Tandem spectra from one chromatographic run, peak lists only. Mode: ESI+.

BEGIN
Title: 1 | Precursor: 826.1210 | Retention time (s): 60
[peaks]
624.040 3
623.033 12
622.028 100
206.101 4
205.097 15
203.048 3
188.071 25
END

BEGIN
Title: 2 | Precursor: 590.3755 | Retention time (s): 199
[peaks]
590.375 100
528.336 1
485.316 4
484.314 15
441.288 6
440.286 21
397.262 6
396.259 26
354.234 1
353.237 4
352.234 13
335.228 1
334.224 3
308.206 4
290.194 4
246.170 4
204.155 1
202.139 2
114.090 2
END

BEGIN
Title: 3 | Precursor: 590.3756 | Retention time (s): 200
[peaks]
590.375 100
529.330 1
528.340 7
485.313 2
484.312 6
441.286 6
440.285 19
398.263 1
397.263 5
396.261 21
353.236 6
352.235 16
334.221 5
309.204 1
308.209 8
290.195 5
264.180 2
247.181 1
246.169 2
114.090 2
89.062 1
END

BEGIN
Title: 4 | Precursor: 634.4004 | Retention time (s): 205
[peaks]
634.401 100
530.348 1
529.349 2
528.340 9
486.326 1
485.313 2
484.313 12
441.289 3
440.287 17
398.271 1
397.261 2
396.261 13
353.236 1
352.236 7
334.225 2
308.207 2
290.197 4
246.170 2
202.143 2
133.083 1
114.091 1
END

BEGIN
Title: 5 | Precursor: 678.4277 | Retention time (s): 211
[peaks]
678.427 100
573.365 2
572.365 6
529.343 4
528.339 10
486.313 1
485.319 5
484.313 16
442.293 1
441.291 4
440.285 16
397.259 1
396.261 9
378.251 1
352.237 4
334.220 3
308.206 1
291.197 1
290.198 3
246.170 2
202.143 1
114.091 1
END

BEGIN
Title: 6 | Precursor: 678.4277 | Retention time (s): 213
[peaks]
678.428 100
622.034 1
616.395 5
572.367 2
529.347 4
528.339 8
485.309 3
484.312 10
442.287 1
441.291 4
440.288 10
396.259 8
353.236 2
352.234 5
334.228 2
290.196 2
246.172 3
END

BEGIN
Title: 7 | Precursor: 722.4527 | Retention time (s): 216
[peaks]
722.454 100
617.395 1
616.393 3
573.366 2
572.365 7
530.344 1
529.344 3
528.338 10
485.316 2
484.311 9
442.296 1
441.289 2
440.287 8
422.265 1
397.267 1
396.262 3
378.246 1
334.224 1
290.195 2
246.170 1
END

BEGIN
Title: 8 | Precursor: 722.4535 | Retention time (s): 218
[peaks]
722.453 100
661.417 1
660.404 1
622.032 1
616.385 2
573.367 4
572.367 8
529.342 4
528.339 11
485.311 2
484.312 14
441.290 3
440.287 10
397.260 2
396.259 6
378.255 2
352.233 3
334.221 4
308.205 1
290.198 3
246.166 2
114.091 1
END

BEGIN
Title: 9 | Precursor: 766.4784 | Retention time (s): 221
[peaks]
766.478 100
660.416 2
622.026 1
617.396 1
616.394 4
574.376 1
573.366 3
572.362 9
529.340 3
528.338 10
485.311 3
484.311 9
441.290 1
440.281 5
397.265 1
396.257 1
378.246 1
334.226 2
291.201 1
290.198 2
246.171 1
114.090 1
END

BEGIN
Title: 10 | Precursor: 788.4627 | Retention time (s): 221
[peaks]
788.462 100
788.320 1
END

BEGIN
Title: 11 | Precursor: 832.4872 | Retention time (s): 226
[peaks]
832.488 100
622.013 2
END

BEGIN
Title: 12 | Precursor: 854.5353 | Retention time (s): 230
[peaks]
854.531 100
704.452 3
660.421 4
616.391 9
573.382 2
572.359 6
530.340 2
528.346 6
484.323 2
290.194 3
END

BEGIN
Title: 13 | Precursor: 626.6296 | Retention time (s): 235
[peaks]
625.035 8
624.034 66
623.935 2
623.033 100
622.940 3
622.028 10
560.031 2
559.019 4
542.007 7
541.007 15
540.004 3
479.991 2
478.994 3
477.987 3
476.995 2
475.991 3
456.993 3
455.990 2
415.977 3
413.978 2
394.973 5
269.934 2
END

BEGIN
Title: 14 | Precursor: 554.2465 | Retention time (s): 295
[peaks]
554.247 100
539.285 1
538.278 2
537.239 2
536.236 9
536.187 1
520.264 3
518.220 2
502.256 2
500.218 1
500.184 1
485.248 1
484.248 2
413.264 1
395.254 1
148.004 2
END

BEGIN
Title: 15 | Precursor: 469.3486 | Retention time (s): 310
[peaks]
453.319 2
452.329 5
326.218 5
171.157 13
170.154 100
END

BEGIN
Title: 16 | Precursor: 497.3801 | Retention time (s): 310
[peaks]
452.327 8
347.259 3
346.257 17
326.218 4
302.234 4
258.213 5
171.156 15
170.154 100
END

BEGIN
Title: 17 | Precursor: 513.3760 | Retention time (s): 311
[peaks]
497.352 2
496.350 9
371.243 1
370.243 6
171.157 13
170.154 100
END

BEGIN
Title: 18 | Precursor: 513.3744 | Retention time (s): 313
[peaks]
496.349 5
370.244 5
171.156 13
170.154 100
END

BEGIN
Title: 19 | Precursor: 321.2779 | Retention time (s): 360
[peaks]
321.276 15
210.153 13
209.151 100
209.109 4
127.073 9
END

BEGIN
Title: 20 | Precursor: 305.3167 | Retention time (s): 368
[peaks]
231.249 10
230.248 100
149.014 4
137.059 21
END

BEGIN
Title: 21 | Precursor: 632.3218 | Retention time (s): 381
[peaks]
578.287 4
361.256 2
360.262 24
359.258 100
274.068 2
267.208 3
220.035 12
208.035 3
201.162 3
176.093 5
158.081 10
157.099 2
133.103 6
131.083 4
129.057 3
119.086 3
117.071 2
109.104 2
107.082 3
END

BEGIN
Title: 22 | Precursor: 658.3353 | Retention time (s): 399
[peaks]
604.305 3
387.277 4
386.278 28
385.274 100
294.074 2
274.069 3
256.057 2
238.048 3
220.037 13
208.037 2
176.091 9
158.080 9
147.117 2
145.100 2
140.071 4
133.102 3
131.084 4
122.060 2
119.084 2
107.086 2
105.070 2
93.071 2
END

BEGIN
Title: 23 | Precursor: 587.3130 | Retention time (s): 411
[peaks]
587.312 9
568.345 6
558.013 10
551.335 3
550.324 6
532.253 19
531.248 100
505.202 11
503.185 9
487.223 3
395.178 5
385.270 11
369.208 4
367.197 9
313.278 6
304.149 4
212.055 4
184.073 10
146.982 10
104.108 53
86.095 9
END

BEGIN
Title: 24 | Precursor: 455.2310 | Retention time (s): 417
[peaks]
393.242 2
375.255 3
315.283 2
314.278 22
313.274 100
283.287 3
282.277 20
225.007 9
216.067 2
184.075 2
155.009 3
148.003 2
146.059 2
145.049 21
144.038 2
143.033 26
109.101 2
107.071 2
99.008 2
98.983 2
95.085 3
85.103 3
END

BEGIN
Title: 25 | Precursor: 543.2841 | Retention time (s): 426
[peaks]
485.263 14
463.310 6
420.211 7
408.223 5
363.148 5
341.263 10
339.294 18
225.005 39
206.996 9
195.126 10
184.073 40
178.997 8
146.982 20
145.049 91
144.037 6
143.033 100
133.085 6
104.110 5
89.059 18
END

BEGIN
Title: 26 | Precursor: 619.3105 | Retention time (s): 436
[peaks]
619.310 100
559.024 1
558.017 6
541.011 1
540.006 15
539.353 1
500.365 1
499.361 4
496.420 1
477.989 5
475.993 3
457.981 1
455.988 3
416.958 1
415.974 2
413.979 2
395.966 1
393.970 3
351.961 1
331.957 1
289.944 1
184.073 1
END

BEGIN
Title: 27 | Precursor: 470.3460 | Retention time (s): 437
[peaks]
470.345 100
428.214 2
327.291 3
184.073 2
END

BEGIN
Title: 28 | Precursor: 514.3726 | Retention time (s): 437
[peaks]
514.370 100
340.290 6
339.289 16
184.075 13
155.011 4
END

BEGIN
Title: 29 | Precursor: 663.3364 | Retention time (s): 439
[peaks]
663.337 100
563.405 1
562.402 1
561.399 1
544.394 1
543.390 2
184.073 1
END

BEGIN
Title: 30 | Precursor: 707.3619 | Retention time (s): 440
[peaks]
707.362 100
608.433 1
607.432 3
606.428 1
605.424 2
587.413 1
584.473 1
184.072 1
133.084 1
END

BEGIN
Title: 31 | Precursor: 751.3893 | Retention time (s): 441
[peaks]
751.388 100
652.457 1
651.453 4
650.451 3
649.452 2
631.437 1
628.497 1
184.073 1
177.111 1
133.086 1
89.060 1
END

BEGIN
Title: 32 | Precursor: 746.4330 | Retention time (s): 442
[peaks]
744.586 2
666.422 1
665.415 2
652.461 1
651.454 7
650.454 36
649.450 100
185.076 1
184.073 19
133.085 1
END

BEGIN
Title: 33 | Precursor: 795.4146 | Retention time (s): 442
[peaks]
795.414 100
715.516 1
696.488 1
695.482 6
694.481 6
693.476 3
673.532 1
672.525 3
413.196 1
184.074 2
177.111 1
133.085 1
END

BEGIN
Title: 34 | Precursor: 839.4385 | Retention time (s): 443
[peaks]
839.441 100
836.483 1
836.422 1
760.568 1
759.544 1
740.510 1
739.505 5
738.506 8
737.509 2
716.557 3
661.275 1
301.277 1
265.164 1
184.074 1
177.111 2
169.196 1
134.089 1
133.086 4
89.058 1
END

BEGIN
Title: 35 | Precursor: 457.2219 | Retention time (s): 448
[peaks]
457.221 100
378.271 2
377.258 5
195.124 5
184.074 3
142.938 14
133.086 2
131.000 3
END

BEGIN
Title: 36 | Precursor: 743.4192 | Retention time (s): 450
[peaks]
600.508 2
599.503 6
495.233 1
385.210 3
384.209 19
383.205 100
327.142 3
313.272 2
267.119 1
185.074 2
184.073 40
125.000 1
END

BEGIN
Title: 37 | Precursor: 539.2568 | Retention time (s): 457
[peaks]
539.256 100
460.303 11
459.299 44
433.286 12
416.286 6
415.266 12
389.252 9
371.238 6
345.233 11
301.208 6
277.103 4
251.082 15
233.069 11
207.056 7
184.073 8
END

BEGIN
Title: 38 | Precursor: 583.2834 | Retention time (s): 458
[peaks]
583.283 100
558.017 1
505.332 2
504.330 14
503.326 48
460.308 3
459.299 9
443.330 1
433.284 2
416.278 1
415.273 3
389.259 3
371.247 1
303.108 1
277.095 5
259.088 1
251.079 6
233.071 5
207.055 3
189.044 2
184.074 1
122.059 1
END

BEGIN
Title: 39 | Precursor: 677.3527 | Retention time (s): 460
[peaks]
677.353 100
577.416 1
575.417 1
558.414 1
557.405 1
555.472 1
554.463 2
184.073 1
END

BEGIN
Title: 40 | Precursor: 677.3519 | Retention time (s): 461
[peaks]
677.352 100
577.419 1
576.418 1
575.414 1
558.408 1
557.402 2
184.072 1
133.084 1
END

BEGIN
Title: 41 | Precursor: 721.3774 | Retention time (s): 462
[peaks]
721.379 100
622.448 1
621.443 2
620.441 1
619.443 1
601.427 1
599.491 1
598.491 2
133.085 1
END

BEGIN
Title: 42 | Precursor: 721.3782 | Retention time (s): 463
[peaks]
721.378 100
622.449 1
621.445 2
620.444 2
619.441 2
602.434 1
601.432 1
184.073 1
177.112 1
133.085 1
89.059 1
END

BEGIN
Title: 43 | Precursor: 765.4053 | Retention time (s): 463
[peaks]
765.404 100
666.477 1
665.473 4
664.472 2
663.464 2
642.514 3
184.072 1
177.113 1
133.086 1
END

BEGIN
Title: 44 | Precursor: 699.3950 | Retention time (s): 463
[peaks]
652.418 1
651.921 1
651.419 3
622.442 1
621.444 6
620.442 33
619.440 100
619.306 2
576.422 3
576.370 2
575.415 11
439.345 1
184.074 7
177.115 1
133.087 2
89.059 2
END

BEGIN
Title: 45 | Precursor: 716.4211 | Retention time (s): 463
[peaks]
641.487 1
636.412 1
635.405 5
621.446 7
620.442 33
619.440 100
184.073 3
177.113 1
133.086 2
89.061 1
END

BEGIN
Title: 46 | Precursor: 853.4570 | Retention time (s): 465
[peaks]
853.456 100
850.435 1
774.592 1
773.556 1
754.518 1
753.525 5
752.524 10
751.515 3
731.571 1
730.570 2
315.299 1
271.259 1
184.075 2
183.212 1
177.112 1
133.086 2
89.061 1
END

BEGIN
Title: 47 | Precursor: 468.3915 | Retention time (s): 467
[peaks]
466.330 13
431.276 5
312.327 18
295.325 12
294.315 100
184.074 7
155.011 18
133.087 17
89.061 6
END

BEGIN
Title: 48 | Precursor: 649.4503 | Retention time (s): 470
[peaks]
649.449 100
647.342 37
502.410 5
471.237 16
466.230 5
465.215 7
337.110 6
270.316 9
184.074 29
END

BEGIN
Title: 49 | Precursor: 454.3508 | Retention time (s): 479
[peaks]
454.351 100
184.071 1
173.079 1
END

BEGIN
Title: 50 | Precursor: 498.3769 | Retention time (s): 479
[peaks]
498.374 100
496.331 3
184.072 4
END

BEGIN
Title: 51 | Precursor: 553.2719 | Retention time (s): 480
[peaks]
553.273 100
475.316 3
474.321 13
473.317 49
448.298 2
447.298 13
430.293 3
429.288 16
404.281 3
403.274 8
385.267 6
377.256 2
360.259 2
359.249 7
315.222 6
277.094 3
251.081 10
233.072 8
207.053 4
189.043 4
163.026 3
159.064 2
END

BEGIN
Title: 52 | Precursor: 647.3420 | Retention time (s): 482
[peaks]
647.341 100
528.396 1
527.395 2
524.450 1
184.073 1
END

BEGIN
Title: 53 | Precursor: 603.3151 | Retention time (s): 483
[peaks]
603.315 100
601.287 1
600.304 1
545.329 1
524.418 1
523.421 3
523.352 2
504.334 1
484.375 1
483.370 6
328.205 1
327.204 2
285.283 1
283.176 1
265.169 1
197.227 2
178.116 1
177.114 4
133.086 12
99.118 1
89.060 5
83.085 1
END

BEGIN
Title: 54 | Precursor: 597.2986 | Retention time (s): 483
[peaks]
597.296 100
595.388 5
548.359 8
519.344 5
518.352 15
517.339 41
473.319 11
264.267 5
251.078 5
233.073 9
207.051 6
END

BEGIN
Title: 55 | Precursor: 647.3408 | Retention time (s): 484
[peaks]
647.341 100
567.385 1
528.390 1
527.391 3
308.292 1
184.074 1
177.113 1
133.085 1
89.060 1
END

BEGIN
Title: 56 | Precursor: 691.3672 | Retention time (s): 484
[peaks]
691.367 100
591.436 1
589.428 1
572.421 1
571.421 1
184.074 1
133.086 1
END

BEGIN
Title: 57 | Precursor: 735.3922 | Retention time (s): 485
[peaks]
735.393 100
732.390 1
635.463 2
634.456 1
633.454 2
615.447 1
612.505 1
599.508 1
313.273 1
184.071 1
133.088 1
END

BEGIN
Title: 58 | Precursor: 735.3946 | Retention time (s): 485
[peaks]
735.394 100
731.905 1
635.461 2
634.459 2
633.452 1
615.445 1
612.507 1
599.503 1
184.072 1
177.111 1
133.086 1
END

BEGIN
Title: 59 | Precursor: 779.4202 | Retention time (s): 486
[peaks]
779.420 100
680.483 1
679.489 4
678.485 4
677.480 2
659.473 1
656.529 1
184.073 2
133.086 1
END

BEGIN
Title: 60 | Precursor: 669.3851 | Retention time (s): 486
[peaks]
667.380 6
666.872 7
666.435 6
666.359 18
665.865 28
623.033 5
622.028 18
590.430 24
589.430 100
525.413 13
184.074 13
133.085 5
END

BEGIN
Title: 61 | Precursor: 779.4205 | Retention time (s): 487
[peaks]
779.420 100
699.525 1
680.486 1
679.490 4
678.484 4
677.481 2
659.472 1
656.526 1
184.073 3
177.113 1
133.086 2
89.059 1
END

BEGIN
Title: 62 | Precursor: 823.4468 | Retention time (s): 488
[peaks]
823.446 100
744.560 1
743.552 1
724.518 1
723.511 5
722.511 7
721.509 3
700.569 1
441.227 1
435.218 1
341.180 1
185.075 1
184.074 11
177.111 1
133.086 2
89.058 1
END

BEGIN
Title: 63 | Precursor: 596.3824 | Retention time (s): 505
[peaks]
517.395 4
516.396 21
515.393 70
515.302 1
473.369 5
472.369 29
471.366 100
264.270 2
184.075 2
END

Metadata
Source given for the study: food metagenome
Instrument: maXis
Study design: A large collection of diverse food and beverage samples analysed by untargeted LC-MS/MS under the Global FoodOmics protocol. The data are used to build a food chemical inventory and molecular family trees (Qemistree). There is no experimental intervention.
Material: rock fish
Dataset: GFOP - subsets - Qemistree
